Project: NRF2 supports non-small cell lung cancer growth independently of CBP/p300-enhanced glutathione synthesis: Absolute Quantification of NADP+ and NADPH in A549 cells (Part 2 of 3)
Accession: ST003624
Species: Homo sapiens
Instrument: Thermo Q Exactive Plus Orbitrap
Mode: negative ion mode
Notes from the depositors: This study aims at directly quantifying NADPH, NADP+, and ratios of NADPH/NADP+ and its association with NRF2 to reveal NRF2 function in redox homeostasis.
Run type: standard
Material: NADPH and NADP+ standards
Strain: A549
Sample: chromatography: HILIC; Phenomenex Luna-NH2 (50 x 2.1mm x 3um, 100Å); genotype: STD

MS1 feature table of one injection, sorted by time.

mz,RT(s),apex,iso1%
126.997,159,3.3e4,-
144.046,160,6.0e4,-
216.979,160,3.8e4,-
703.005,160,2.7e4,-
172.082,160,1.3e5,-
217.036,160,3.2e4,-
216.974,160,2.9e4,-
73.030,161,5.0e5,-
76.970,161,3.4e5,-
468.286,161,4.9e4,-
202.998,161,3.8e4,-
188.952,161,3.2e4,-
204.971,161,2.9e4,-
225.024,161,2.8e4,-
135.971,162,4.8e5,-
76.970,162,3.1e5,-
94.981,162,1.0e6,-
65.015,162,5.3e5,-
173.962,162,3.6e4,-
155.947,163,1.4e6,-
96.977,163,3.8e5,-
202.978,163,3.7e4,-
141.032,163,3.3e4,-
539.323,163,3.1e4,-
74.033,163,2.9e4,-
650.981,164,5.8e4,-
105.020,164,3.7e4,-
202.997,164,3.1e4,-
154.941,165,1.1e5,-
156.998,165,4.1e4,-
155.947,165,1.5e6,-
172.081,165,1.3e5,-
188.035,165,4.4e4,-
299.013,165,3.7e4,-
202.978,165,3.5e4,-
129.046,165,2.9e4,-
215.995,165,2.7e4,-
216.969,165,3.7e4,-
76.970,166,3.4e5,-
126.997,166,2.9e4,-
73.030,166,4.9e5,-
80.965,166,3.8e4,-
132.996,166,2.7e4,-
216.983,166,5.9e4,-
172.096,167,1.3e5,-
202.997,167,4.1e4,-
65.015,167,4.8e5,-
135.971,167,4.4e5,-
286.912,167,9.3e4,-
200.953,167,2.8e4,-
115.004,167,2.7e5,-
172.082,167,1.2e5,-
217.036,167,3.2e4,-
202.978,167,3.1e4,-
138.934,167,2.9e4,-
173.962,168,3.2e4,-
223.029,168,2.8e4,-
485.313,169,9.0e4,-
76.970,169,3.2e5,-
126.997,169,3.1e4,-
174.985,169,2.8e4,-
141.012,169,3.4e5,-
154.956,169,7.2e4,-
236.185,169,3.5e4,-
202.978,169,3.2e4,-
236.166,170,3.1e4,-
410.988,170,8.0e4,-
157.065,170,3.3e4,-
73.030,170,5.0e5,6
126.997,170,3.1e4,-
94.981,170,1.1e6,-
216.972,170,4.0e4,-
232.967,170,2.8e4,-
115.004,171,3.2e5,-
149.046,171,4.3e4,-
76.970,171,3.3e5,-
71.014,171,1.9e5,-
202.997,171,3.3e4,-
175.043,172,1.2e6,-
135.971,172,4.3e5,-
627.019,172,7.4e4,-
364.239,172,2.9e4,-
141.012,172,3.5e5,-
141.012,172,3.4e5,-
83.025,172,3.0e5,-
172.081,172,1.3e5,-
202.978,172,4.0e4,-
126.997,172,3.1e4,-
94.981,173,1.0e6,-
76.970,173,3.4e5,-
261.186,174,3.0e4,-
76.970,174,3.4e5,-
99.007,174,2.4e5,-
172.096,174,9.0e4,-
603.961,174,2.7e4,-
450.980,174,2.7e4,-
156.057,175,1.5e6,-
407.281,175,1.0e5,22
172.098,175,4.2e4,-
217.030,175,3.4e4,-
202.998,175,2.9e4,-
73.030,175,5.3e5,-
83.025,175,2.8e5,-
68.996,175,1.7e5,-
202.978,175,3.0e4,-
216.979,175,3.0e4,-
135.971,176,3.8e5,-
172.081,176,9.7e4,-
172.082,176,8.6e4,-
172.952,176,7.1e4,-
172.965,176,6.3e4,-
288.909,176,4.1e4,-
299.014,176,3.5e4,-
76.970,177,3.2e5,-
126.997,177,3.0e4,-
94.981,177,1.0e6,-
115.004,177,3.4e5,-
527.323,177,3.3e4,-
73.030,178,5.2e5,-
216.979,178,3.2e4,-
65.015,178,3.6e5,-
71.014,178,2.2e5,-
272.089,178,3.1e4,-
155.947,179,1.5e6,-
94.981,180,1.0e6,-
172.966,180,6.8e4,-
217.027,180,3.0e4,-
329.031,180,2.8e4,-
76.970,181,3.4e5,-
202.997,181,2.8e4,-
115.004,181,3.7e5,-
143.021,181,3.5e5,-
172.082,181,9.0e4,-
135.971,181,3.3e5,-
65.015,181,2.9e5,-
202.030,181,2.9e4,-
141.012,182,3.4e5,-
220.960,182,3.7e4,-
94.981,182,1.0e6,-
172.965,182,6.4e4,-
172.947,182,3.5e4,-
126.997,182,3.1e4,-
71.014,183,2.2e5,-
172.096,183,7.9e4,-
172.965,183,6.2e4,-
285.047,183,3.6e4,-
217.036,183,3.2e4,-
175.043,184,1.2e6,-
115.004,184,4.1e5,-
65.015,184,3.2e5,-
509.022,184,2.8e4,-
141.012,184,3.3e5,-
173.962,184,3.3e4,-
126.997,184,3.1e4,-
117.020,184,5.2e5,-
172.951,184,7.6e4,-
732.984,184,3.3e4,-
311.956,184,2.9e4,-
469.029,185,5.0e4,-
129.020,185,6.7e5,-
89.025,185,1.9e5,-
172.096,185,7.1e4,-
133.015,185,7.7e5,-
60.020,185,5.2e4,-
172.098,185,3.2e4,-
94.981,186,1.1e6,-
85.030,186,3.5e5,-
76.970,186,3.6e5,-
205.072,186,5.9e4,-
231.087,186,4.5e4,-
450.980,186,2.7e4,-
156.057,187,1.1e6,-
117.020,187,1.0e6,-
187.061,187,8.1e4,-
568.977,187,7.8e4,-
157.951,187,3.0e4,-
216.979,187,2.9e4,-
85.030,187,4.3e5,-
140.999,187,3.0e4,-
173.046,188,1.2e5,-
191.056,188,1.0e5,-
172.082,188,6.8e4,-
203.056,188,5.8e4,-
217.072,188,4.8e4,-
215.093,188,4.3e4,-
111.045,188,4.1e4,-
203.093,188,4.1e4,-
141.033,188,3.6e4,-
229.072,188,3.0e4,-
161.046,188,2.6e5,-
189.077,188,5.9e4,-
201.077,188,5.6e4,-
189.041,188,3.6e4,-
229.108,188,3.1e4,-
217.108,188,3.1e4,-
257.140,188,2.7e4,-
145.051,188,3.8e5,7
76.970,188,3.3e5,-
117.020,189,1.4e6,-
131.035,189,7.1e5,5
71.014,189,6.4e5,-
227.093,189,5.7e4,-
87.045,189,9.7e4,-
175.061,189,3.0e5,-
167.002,189,1.7e5,-
113.061,189,5.1e4,-
96.960,190,1.1e6,-
85.030,190,7.0e5,-
101.061,190,4.1e4,-
113.025,190,3.2e4,-
73.030,190,7.6e5,-
159.066,190,2.3e5,-
177.040,190,1.3e5,-
163.025,190,8.8e4,-
99.009,190,5.5e4,-
213.077,190,4.0e4,-
147.030,191,6.7e5,6
115.077,191,1.6e5,-
183.066,191,4.1e4,-
211.061,191,3.3e4,-
85.030,191,8.4e5,-
99.045,191,8.9e4,-
185.046,191,5.9e4,-
185.082,191,5.0e4,-
225.077,191,2.7e4,-
141.013,191,3.1e5,-
187.098,191,1.8e5,14
154.942,191,1.1e5,-
173.082,191,9.8e4,-
199.061,191,5.8e4,-
201.041,191,3.8e4,-
227.056,191,3.5e4,-
155.035,192,7.4e4,-
201.113,192,6.9e4,-
241.072,192,3.2e4,-
347.003,192,3.0e4,-
152.918,192,4.7e4,-
215.056,192,3.3e4,-
127.077,192,2.8e4,-
94.981,193,1.0e6,-
85.030,193,8.6e5,-
171.030,193,8.0e4,-
101.025,193,5.3e4,-
200.946,193,5.2e4,-
215.129,193,5.1e4,-
139.040,193,3.2e4,-
358.935,193,3.0e4,-
156.944,193,1.2e6,-
98.956,193,1.0e5,-
118.942,193,6.2e4,-
169.051,193,5.4e4,-
197.046,193,4.4e4,-
131.024,193,2.8e4,-
71.014,193,1.0e6,-
143.035,193,1.6e5,-
172.966,193,7.4e4,-
172.096,193,6.2e4,-
221.008,193,4.8e4,-
187.025,193,3.4e4,-
183.030,193,3.3e4,-
199.098,193,3.2e4,-
89.025,194,2.0e5,-
248.978,194,3.5e4,-
213.041,194,3.2e4,-
85.030,194,9.7e5,-
103.004,194,6.4e4,-
221.046,194,5.2e4,-
141.012,194,3.3e5,-
76.970,194,3.1e5,-
145.014,194,1.3e5,-
172.950,194,7.8e4,-
159.030,194,6.5e4,-
229.145,194,3.9e4,-
130.023,195,1.4e5,-
79.958,195,6.3e4,-
157.014,195,5.9e4,-
75.009,195,2.9e4,-
199.025,195,2.8e4,-
194.928,195,7.9e4,-
172.081,195,6.1e4,-
86.033,195,5.4e4,-
95.953,195,3.0e4,-
225.040,195,2.9e4,-
172.948,195,2.9e4,-
178.963,195,8.3e4,-
254.950,195,6.8e4,-
172.081,195,5.8e4,-
255.088,195,5.0e4,-
72.017,195,4.8e4,-
243.160,195,3.0e4,-
163.040,196,3.4e4,-
173.961,196,3.4e4,-
235.061,196,2.8e4,-
156.057,196,8.9e5,-
85.030,196,8.7e5,-
143.021,196,3.5e5,-
309.171,196,9.6e4,-
282.948,196,4.3e4,-
167.035,196,2.9e4,-
211.098,196,2.8e4,-
492.991,196,5.2e4,-
141.001,196,3.4e4,-
359.171,196,3.0e4,-
76.970,197,3.5e5,-
169.014,197,2.8e4,-
68.996,198,1.4e5,-
138.020,198,2.9e4,-
177.056,198,2.7e4,-
172.951,198,8.3e4,-
85.030,199,6.3e5,-
173.962,199,3.8e4,-
80.975,199,3.4e4,-
94.981,199,1.1e6,-
165.020,199,6.6e5,-
172.965,199,7.4e4,-
171.067,199,1.7e5,12
193.014,199,7.8e4,-
235.025,199,3.8e4,-
546.019,199,2.8e4,-
207.030,200,1.2e5,-
172.081,200,5.3e4,-
149.061,200,3.5e4,-
141.012,200,3.3e5,-
102.056,201,3.7e4,-
357.062,201,3.4e4,-
732.983,201,2.9e4,-
76.970,201,3.3e5,-
664.118,201,4.7e4,-
217.036,201,2.9e4,-
201.990,201,2.8e4,-
73.030,202,4.5e5,-
172.951,202,8.5e4,-
232.937,202,3.1e4,-
141.023,203,2.9e5,-
172.966,203,7.8e4,-
94.981,203,1.0e6,-
76.970,203,3.3e5,-
84.951,203,2.8e4,-
60.020,203,4.6e4,-
73.030,204,4.8e5,-
232.967,205,3.2e4,-
216.972,205,2.7e4,-
156.944,206,1.2e6,-
94.981,206,1.1e6,-
154.941,206,1.4e5,-
193.050,206,4.5e4,-
73.030,206,4.5e5,-
236.870,206,6.3e4,-
141.008,207,6.1e4,-
172.096,207,4.3e4,-
156.944,207,1.2e6,-
94.981,207,1.1e6,-
175.043,207,9.8e5,-
237.872,207,9.2e4,-
351.041,207,6.6e4,-
162.894,207,4.2e4,-
172.968,207,3.3e4,-
126.997,207,2.8e4,-
141.012,207,3.1e5,-
200.987,207,2.4e5,-
234.872,207,8.6e4,-
173.962,207,3.8e4,-
76.970,208,3.3e5,-
223.024,208,5.2e4,-
216.983,208,4.0e4,-
237.040,208,3.1e4,-
156.057,208,6.7e5,-
121.030,208,5.3e5,-
155.002,208,3.5e5,-
240.871,208,1.5e5,-
238.870,208,9.7e4,-
242.873,208,5.4e4,-
239.872,208,5.3e4,-
180.039,208,3.1e4,-
172.081,209,4.5e4,-
141.030,209,3.9e4,-
216.978,209,2.8e4,-
121.030,210,6.2e5,8
76.970,210,3.6e5,-
154.942,210,1.4e5,-
94.981,210,1.1e6,-
179.035,210,2.5e5,-
78.959,211,6.0e5,-
96.970,211,5.3e5,-
141.012,211,3.1e5,-
96.970,212,6.0e5,-
178.973,212,1.0e5,-
116.929,212,8.7e5,-
562.960,212,3.2e4,-
358.945,212,2.7e4,-
156.944,213,1.2e6,-
225.024,213,2.7e4,-
99.926,213,3.5e5,-
141.012,213,3.1e5,-
135.046,213,7.1e4,-
172.966,214,8.0e4,-
276.941,214,4.1e4,-
175.043,214,9.6e5,-
217.027,214,3.3e4,-
434.932,214,3.0e4,-
